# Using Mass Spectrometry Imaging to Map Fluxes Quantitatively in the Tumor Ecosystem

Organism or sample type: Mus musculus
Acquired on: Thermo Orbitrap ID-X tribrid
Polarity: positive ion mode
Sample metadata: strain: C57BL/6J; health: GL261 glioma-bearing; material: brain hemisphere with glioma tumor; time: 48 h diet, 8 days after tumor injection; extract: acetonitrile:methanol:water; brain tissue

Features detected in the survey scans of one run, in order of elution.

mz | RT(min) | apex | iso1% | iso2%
456.883 | 5.79 | 3.8e3 | - | -
129.102 | 5.79 | 3.7e3 | - | -
354.907 | 5.79 | 3.6e3 | - | -
257.149 | 5.79 | 3.4e3 | - | -
78.009 | 5.79 | 3.4e3 | - | -
193.143 | 5.79 | 3.2e3 | - | -
534.860 | 5.79 | 2.6e3 | - | -
88.039 | 5.79 | 2.4e3 | - | -
468.941 | 5.79 | 2.4e3 | - | -
90.055 | 5.82 | 4.8e4 | - | -
365.113 | 5.82 | 8.5e3 | - | -
90.055 | 5.82 | 8.4e3 | - | -
152.071 | 5.82 | 7.5e3 | - | -
118.065 | 5.82 | 7.0e3 | - | -
111.055 | 5.82 | 6.5e3 | - | -
552.871 | 5.82 | 5.6e3 | - | -
132.077 | 5.82 | 5.5e3 | - | -
146.081 | 5.82 | 5.0e3 | - | -
382.877 | 5.82 | 4.9e3 | - | -
204.086 | 5.82 | 4.9e3 | - | -
288.203 | 5.82 | 4.0e3 | - | -
128.953 | 5.82 | 3.9e3 | - | -
156.077 | 5.82 | 3.2e3 | - | -
124.076 | 5.82 | 2.7e3 | - | -
120.064 | 5.85 | 3.6e4 | - | -
406.132 | 5.85 | 3.1e4 | - | -
126.066 | 5.85 | 2.6e4 | - | -
95.060 | 5.85 | 1.9e4 | - | -
407.111 | 5.85 | 1.4e4 | - | -
88.076 | 5.85 | 1.1e4 | - | -
132.056 | 5.85 | 1.0e4 | - | -
222.097 | 5.85 | 9.0e3 | - | -
133.063 | 5.85 | 6.0e3 | - | -
198.124 | 5.85 | 5.1e3 | - | -
259.129 | 5.85 | 4.4e3 | - | -
125.107 | 5.85 | 4.3e3 | - | -
248.035 | 5.85 | 3.6e3 | - | -
140.082 | 5.85 | 3.1e3 | - | -
168.077 | 5.88 | 3.8e4 | - | -
170.057 | 5.88 | 1.5e4 | - | -
134.081 | 5.88 | 1.4e4 | - | -
298.956 | 5.88 | 1.2e4 | - | -
384.150 | 5.88 | 1.2e4 | - | -
188.103 | 5.88 | 9.3e3 | - | -
290.080 | 5.88 | 7.8e3 | - | -
274.187 | 5.88 | 7.7e3 | - | -
431.141 | 5.88 | 5.1e3 | - | -
366.139 | 5.88 | 4.5e3 | - | -
142.032 | 5.88 | 4.5e3 | - | -
170.092 | 5.88 | 2.8e3 | - | -
206.048 | 5.92 | 4.4e4 | - | -
596.217 | 5.92 | 3.8e4 | - | -
103.058 | 5.92 | 1.8e4 | - | -
216.087 | 5.92 | 9.2e3 | - | -
148.004 | 5.95 | 5.7e4 | - | -
773.077 | 5.95 | 3.9e4 | - | -
523.048 | 5.95 | 3.1e4 | - | -
398.033 | 5.95 | 3.1e4 | - | -
174.087 | 5.95 | 2.8e4 | - | -
252.144 | 5.95 | 2.0e4 | - | -
84.044 | 5.95 | 1.8e4 | - | -
102.054 | 5.95 | 1.3e4 | - | -
72.081 | 5.95 | 1.0e4 | - | -
97.076 | 5.95 | 6.0e3 | - | -
194.084 | 5.98 | 4.4e4 | - | -
745.139 | 5.98 | 4.2e4 | - | -
497.105 | 5.98 | 1.3e4 | - | -
121.063 | 5.98 | 1.0e4 | - | -
620.124 | 6.01 | 6.0e4 | - | -
191.102 | 6.04 | 5.9e4 | - | -
251.031 | 6.04 | 3.7e4 | - | -
86.060 | 6.04 | 3.0e4 | - | -
87.017 | 6.04 | 2.9e4 | - | -
349.061 | 6.04 | 2.7e4 | - | -
378.047 | 6.04 | 2.3e4 | - | -
127.019 | 6.07 | 4.3e4 | - | -
108.010 | 6.07 | 4.1e4 | - | -
370.052 | 6.07 | 3.3e4 | - | -
751.095 | 6.10 | 4.5e4 | - | -
98.984 | 6.10 | 4.3e4 | - | -
261.144 | 6.16 | 5.5e4 | - | -
88.112 | 6.16 | 4.0e4 | - | -
80.049 | 6.21 | 3.8e4 | - | -
203.085 | 6.21 | 2.8e4 | - | -
131.623 | 6.21 | 2.7e4 | - | -
87.079 | 6.24 | 3.7e4 | - | -
105.045 | 6.24 | 3.2e4 | - | -
132.102 | 6.27 | 4.9e4 | - | -
132.532 | 6.27 | 3.4e4 | - | -
132.039 | 6.30 | 5.6e4 | - | -
116.143 | 6.30 | 3.6e4 | - | -
343.164 | 6.33 | 4.0e4 | - | -
93.040 | 6.33 | 1.9e4 | - | -
83.060 | 6.36 | 5.9e4 | - | -
190.071 | 6.36 | 3.4e4 | - | -
473.120 | 6.39 | 4.2e4 | - | -
171.113 | 6.42 | 5.4e4 | - | -
255.145 | 6.42 | 4.7e4 | - | -
212.092 | 6.42 | 3.1e4 | - | -
88.112 | 6.42 | 2.9e4 | - | -
85.028 | 6.42 | 2.4e4 | - | -
121.086 | 6.42 | 1.4e4 | - | -
147.067 | 6.45 | 2.0e4 | - | -
191.040 | 6.45 | 1.8e4 | - | -
131.047 | 6.48 | 4.9e4 | - | -
104.070 | 6.48 | 4.8e4 | - | -
245.113 | 6.48 | 2.9e4 | - | -
151.048 | 6.48 | 2.4e4 | - | -
315.127 | 6.48 | 2.3e4 | - | -
152.032 | 6.48 | 2.1e4 | - | -
146.091 | 6.50 | 2.5e4 | - | -
85.047 | 6.50 | 1.6e4 | - | -
116.033 | 6.50 | 1.5e4 | - | -
203.085 | 6.50 | 1.4e4 | - | -
133.061 | 6.53 | 5.3e4 | - | -
184.067 | 6.53 | 5.0e4 | - | -
116.071 | 6.53 | 3.0e4 | - | -
194.084 | 6.53 | 2.3e4 | - | -
330.143 | 6.53 | 2.3e4 | - | -
176.971 | 6.53 | 1.0e4 | - | -
80.045 | 6.53 | 8.7e3 | - | -
125.000 | 6.56 | 3.7e4 | - | -
262.046 | 6.56 | 2.8e4 | - | -
367.132 | 6.56 | 2.6e4 | - | -
185.070 | 6.56 | 2.3e4 | - | -
68.049 | 6.56 | 1.1e4 | - | -
425.044 | 6.56 | 1.1e4 | - | -
98.060 | 6.56 | 1.0e4 | - | -
171.149 | 6.56 | 8.2e3 | - | -
98.984 | 6.59 | 4.4e4 | - | -
74.024 | 6.59 | 3.7e4 | - | -
284.033 | 6.59 | 2.3e4 | - | -
389.122 | 6.59 | 2.2e4 | - | -
95.060 | 6.59 | 9.0e3 | - | -
70.029 | 6.59 | 8.6e3 | - | -
88.047 | 6.62 | 5.6e4 | - | -
68.050 | 6.62 | 4.5e4 | - | -
127.072 | 6.62 | 1.7e4 | - | -
403.085 | 6.62 | 1.6e4 | - | -
362.010 | 6.62 | 9.5e3 | - | -
80.049 | 6.65 | 4.5e4 | - | -
198.037 | 6.65 | 4.2e4 | - | -
381.104 | 6.65 | 3.9e4 | - | -
279.119 | 6.65 | 2.4e4 | - | -
105.068 | 6.65 | 2.3e4 | - | -
322.017 | 6.65 | 7.5e3 | - | -
220.019 | 6.68 | 3.0e4 | - | -
275.053 | 6.68 | 2.4e4 | - | -
222.029 | 6.68 | 1.5e4 | - | -
345.106 | 6.68 | 1.2e4 | - | -
118.060 | 6.71 | 3.2e4 | - | -
133.074 | 6.71 | 2.0e4 | - | -
145.133 | 6.71 | 1.3e4 | - | -
378.070 | 6.71 | 1.1e4 | - | -
184.062 | 6.71 | 9.0e3 | - | -
89.060 | 6.71 | 6.9e3 | - | -
111.055 | 6.71 | 5.6e3 | - | -
136.062 | 6.74 | 2.5e4 | - | -
361.183 | 6.74 | 1.7e4 | - | -
190.107 | 6.74 | 1.3e4 | - | -
103.075 | 6.74 | 6.9e3 | - | -
123.080 | 6.74 | 6.1e3 | - | -
184.090 | 6.74 | 3.7e3 | - | -
384.115 | 6.77 | 5.2e4 | - | -
216.059 | 6.77 | 2.9e4 | - | -
340.028 | 6.77 | 2.7e4 | - | -
123.055 | 6.77 | 2.5e4 | - | -
195.003 | 6.77 | 2.0e4 | - | -
121.966 | 6.77 | 1.7e4 | - | -
335.064 | 6.77 | 1.3e4 | - | -
421.112 | 6.77 | 1.2e4 | - | -
104.107 | 6.77 | 1.1e4 | - | -
250.998 | 6.77 | 1.0e4 | - | -
458.081 | 6.77 | 9.6e3 | - | -
123.099 | 6.77 | 8.6e3 | - | -
285.119 | 6.77 | 8.1e3 | - | -
72.081 | 6.77 | 7.2e3 | - | -
97.028 | 6.80 | 5.8e4 | - | -
194.085 | 6.80 | 4.7e4 | 9 | -
399.129 | 6.80 | 4.5e4 | - | -
430.086 | 6.80 | 3.9e4 | - | -
83.060 | 6.80 | 3.3e4 | - | -
76.039 | 6.80 | 3.2e4 | - | -
347.025 | 6.80 | 3.1e4 | - | -
205.082 | 6.80 | 3.0e4 | - | -
231.098 | 6.80 | 2.7e4 | - | -
540.099 | 6.80 | 2.6e4 | - | -
130.159 | 6.80 | 2.2e4 | - | -
395.161 | 6.80 | 1.9e4 | - | -
110.071 | 6.80 | 1.9e4 | - | -
400.075 | 6.80 | 1.9e4 | - | -
203.086 | 6.80 | 1.7e4 | - | -
112.050 | 6.80 | 1.6e4 | - | -
453.101 | 6.80 | 1.5e4 | - | -
423.075 | 6.80 | 1.4e4 | - | -
213.016 | 6.80 | 1.3e4 | - | -
176.961 | 6.80 | 1.1e4 | - | -
249.063 | 6.80 | 1.1e4 | - | -
508.109 | 6.80 | 1.1e4 | - | -
294.040 | 6.80 | 1.0e4 | - | -
221.065 | 6.80 | 7.3e3 | - | -
365.105 | 6.80 | 5.9e3 | - | -
132.066 | 6.80 | 5.8e3 | - | -
151.086 | 6.80 | 5.6e3 | - | -
431.119 | 6.83 | 5.6e4 | - | -
329.149 | 6.83 | 4.2e4 | - | -
156.076 | 6.83 | 2.9e4 | - | -
119.058 | 6.83 | 2.8e4 | - | -
101.034 | 6.83 | 2.0e4 | - | -
562.082 | 6.83 | 2.0e4 | - | -
120.065 | 6.83 | 2.0e4 | - | -
73.040 | 6.83 | 1.7e4 | - | -
119.063 | 6.83 | 1.6e4 | - | -
263.050 | 6.83 | 1.6e4 | - | -
100.050 | 6.83 | 1.2e4 | - | -
72.056 | 6.83 | 1.1e4 | - | -
260.027 | 6.83 | 1.0e4 | - | -
427.151 | 6.83 | 1.0e4 | - | -
760.585 | 6.83 | 7.1e3 | - | -
298.101 | 6.83 | 6.0e3 | - | -
124.087 | 6.83 | 5.9e3 | - | -
246.156 | 6.83 | 5.3e3 | - | -
125.071 | 6.83 | 3.8e3 | - | -
90.091 | 6.86 | 1.9e4 | - | -
190.107 | 6.86 | 1.5e4 | - | -
210.084 | 6.86 | 1.4e4 | - | -
70.065 | 6.86 | 7.8e3 | - | -
131.118 | 6.86 | 7.4e3 | - | -
511.097 | 6.89 | 3.9e4 | 23 | -
156.077 | 6.89 | 3.5e4 | - | -
249.096 | 6.89 | 2.6e4 | - | -
181.108 | 6.89 | 2.1e4 | - | -
93.040 | 6.89 | 1.7e4 | - | -
209.103 | 6.89 | 1.7e4 | - | -
176.971 | 6.89 | 1.7e4 | - | -
228.111 | 6.89 | 1.6e4 | - | -
170.092 | 6.89 | 1.6e4 | - | -
234.077 | 6.89 | 1.3e4 | - | -
158.154 | 6.89 | 1.3e4 | - | -
549.082 | 6.89 | 1.2e4 | - | -
93.045 | 6.89 | 1.2e4 | - | -
95.060 | 6.89 | 1.2e4 | - | -
176.962 | 6.89 | 1.1e4 | - | -
271.104 | 6.89 | 1.1e4 | - | -
309.129 | 6.89 | 9.9e3 | - | -
438.202 | 6.89 | 7.1e3 | - | -
152.082 | 6.89 | 6.7e3 | - | -
88.076 | 6.89 | 5.7e3 | - | -
163.133 | 6.89 | 4.8e3 | - | -
90.021 | 6.89 | 4.0e3 | - | -
112.051 | 6.92 | 2.4e4 | - | -
114.055 | 6.92 | 2.2e4 | - | -
103.131 | 6.92 | 1.5e4 | - | -
145.134 | 6.92 | 1.3e4 | - | -
176.097 | 6.92 | 1.3e4 | - | -
158.092 | 6.92 | 1.1e4 | - | -
114.091 | 6.92 | 9.4e3 | - | -
123.100 | 6.92 | 8.9e3 | - | -
191.066 | 6.92 | 7.8e3 | - | -
132.102 | 6.92 | 7.5e3 | - | -
97.076 | 6.92 | 7.0e3 | - | -
116.037 | 6.92 | 6.1e3 | - | -
139.018 | 6.92 | 4.6e3 | - | -
89.115 | 6.92 | 4.1e3 | - | -
116.143 | 6.95 | 3.5e4 | 9 | -
136.062 | 6.95 | 2.9e4 | - | -
582.061 | 6.95 | 2.6e4 | - | -
177.100 | 6.95 | 1.6e4 | - | -
178.107 | 6.95 | 9.5e3 | - | -
431.073 | 6.95 | 9.3e3 | - | -
308.064 | 6.95 | 7.5e3 | - | -
360.150 | 6.95 | 5.9e3 | - | -
160.097 | 6.95 | 5.1e3 | - | -
157.011 | 6.98 | 5.6e4 | - | -
80.049 | 6.98 | 2.3e4 | - | -
114.055 | 6.98 | 2.2e4 | - | -
284.053 | 6.98 | 1.9e4 | - | -
783.184 | 6.98 | 1.8e4 | - | -
133.097 | 6.98 | 1.5e4 | - | -
241.049 | 6.98 | 1.3e4 | - | -
141.066 | 6.98 | 1.1e4 | - | -
262.103 | 6.98 | 9.8e3 | - | -
158.092 | 6.98 | 9.4e3 | - | -
178.993 | 6.98 | 9.3e3 | - | -
115.085 | 6.98 | 8.4e3 | - | -
114.074 | 6.98 | 5.7e3 | - | -
152.056 | 6.98 | 5.3e3 | - | -
126.055 | 6.98 | 5.1e3 | - | -
170.117 | 6.98 | 5.1e3 | - | -
420.163 | 6.98 | 4.8e3 | - | -
304.300 | 6.98 | 4.8e3 | - | -
213.073 | 6.98 | 4.7e3 | - | -
112.076 | 6.98 | 3.0e3 | - | -
625.116 | 7.01 | 3.0e4 | 12 | -
67.565 | 7.01 | 2.4e4 | - | -
113.070 | 7.01 | 2.2e4 | - | -
405.010 | 7.01 | 1.8e4 | - | -
137.044 | 7.01 | 1.8e4 | - | -
259.129 | 7.01 | 1.8e4 | - | -
138.055 | 7.01 | 1.5e4 | - | -
166.086 | 7.01 | 1.3e4 | - | -
299.121 | 7.01 | 1.0e4 | - | -
130.086 | 7.01 | 7.6e3 | - | -
168.066 | 7.01 | 7.2e3 | - | -
124.087 | 7.01 | 7.1e3 | - | -
532.120 | 7.01 | 7.0e3 | - | -
171.149 | 7.01 | 6.4e3 | - | -
668.055 | 7.01 | 6.3e3 | - | -
572.068 | 7.01 | 6.1e3 | - | -
135.029 | 7.01 | 5.8e3 | - | -
241.154 | 7.01 | 5.4e3 | - | -
152.070 | 7.01 | 5.2e3 | - | -
98.060 | 7.01 | 4.3e3 | - | -
313.175 | 7.01 | 3.0e3 | - | -
126.091 | 7.01 | 2.8e3 | - | -
371.036 | 7.04 | 3.2e4 | - | -
277.135 | 7.04 | 2.0e4 | - | -
212.043 | 7.04 | 1.6e4 | - | -
235.092 | 7.04 | 9.6e3 | - | -
241.031 | 7.04 | 6.1e3 | - | -
319.063 | 7.04 | 5.2e3 | - | -
191.091 | 7.04 | 3.0e3 | - | -
146.081 | 7.04 | 2.6e3 | - | -
88.111 | 7.08 | 4.3e4 | - | -
615.155 | 7.08 | 3.4e4 | 21 | -
706.066 | 7.08 | 2.3e4 | - | -
204.084 | 7.08 | 2.1e4 | - | -
142.024 | 7.08 | 2.1e4 | - | -
218.113 | 7.08 | 1.5e4 | - | -
749.108 | 7.08 | 1.5e4 | - | -
233.067 | 7.08 | 1.0e4 | - | -
336.140 | 7.08 | 8.4e3 | - | -
314.108 | 7.08 | 6.9e3 | - | -
212.088 | 7.08 | 6.5e3 | - | -
258.106 | 7.08 | 6.1e3 | - | -
188.070 | 7.08 | 5.8e3 | - | -
157.080 | 7.08 | 4.6e3 | - | -
106.086 | 7.08 | 4.6e3 | - | -
270.100 | 7.08 | 4.6e3 | - | -
241.125 | 7.08 | 4.2e3 | - | -
133.062 | 7.08 | 4.2e3 | - | -
274.092 | 7.08 | 2.4e3 | - | -
241.130 | 7.11 | 3.5e4 | - | -
490.074 | 7.11 | 2.6e4 | - | -
223.119 | 7.11 | 9.8e3 | - | -
125.000 | 7.11 | 8.0e3 | - | -
245.042 | 7.11 | 5.1e3 | - | -
734.570 | 7.11 | 4.2e3 | - | -
146.980 | 7.14 | 4.8e4 | - | -
136.062 | 7.14 | 3.9e4 | - | -
164.008 | 7.14 | 2.2e4 | - | -
121.966 | 7.14 | 1.7e4 | - | -
145.134 | 7.14 | 1.2e4 | - | -
123.964 | 7.14 | 7.8e3 | - | -
131.118 | 7.14 | 7.5e3 | - | -
100.076 | 7.14 | 5.9e3 | - | -
283.045 | 7.17 | 5.0e4 | - | -
459.903 | 7.17 | 4.4e4 | - | -
336.894 | 7.17 | 3.9e4 | - | -
416.861 | 7.17 | 3.8e4 | - | -
502.945 | 7.17 | 1.5e4 | - | -
422.979 | 7.17 | 8.7e3 | - | -
438.842 | 7.17 | 8.2e3 | - | -
240.003 | 7.17 | 7.5e3 | - | -
337.980 | 7.17 | 6.9e3 | - | -
424.065 | 7.17 | 6.7e3 | - | -
103.956 | 7.17 | 6.5e3 | - | -
654.771 | 7.17 | 5.8e3 | - | -
261.985 | 7.17 | 5.7e3 | - | -
514.837 | 7.17 | 5.4e3 | - | -
481.885 | 7.17 | 5.3e3 | - | -
123.080 | 7.17 | 5.1e3 | - | -
305.027 | 7.17 | 5.0e3 | - | -
89.060 | 7.17 | 4.9e3 | - | -
557.880 | 7.17 | 4.8e3 | - | -
433.887 | 7.17 | 4.6e3 | - | -
655.857 | 7.17 | 4.5e3 | - | -
600.922 | 7.17 | 4.3e3 | - | -
317.990 | 7.17 | 3.7e3 | - | -
108.068 | 7.17 | 3.4e3 | - | -
204.123 | 7.17 | 1.9e3 | - | -
232.129 | 7.20 | 5.4e4 | 9 | -
379.936 | 7.20 | 3.1e4 | - | -
247.129 | 7.20 | 1.7e4 | - | -
855.066 | 7.20 | 8.3e3 | - | -
384.150 | 7.20 | 7.6e3 | - | -
282.118 | 7.20 | 7.5e3 | - | -
232.125 | 7.20 | 7.1e3 | - | -
213.095 | 7.20 | 6.8e3 | - | -
526.014 | 7.20 | 6.0e3 | - | -
591.037 | 7.20 | 5.8e3 | - | -
788.955 | 7.20 | 5.7e3 | - | -
88.075 | 7.20 | 5.7e3 | - | -
132.055 | 7.20 | 5.7e3 | - | -
710.075 | 7.20 | 5.5e3 | - | -
107.009 | 7.20 | 4.6e3 | - | -
336.888 | 7.20 | 4.2e3 | - | -
545.987 | 7.20 | 3.6e3 | - | -
556.793 | 7.20 | 2.7e3 | - | -
335.074 | 7.23 | 3.9e4 | 12 | -
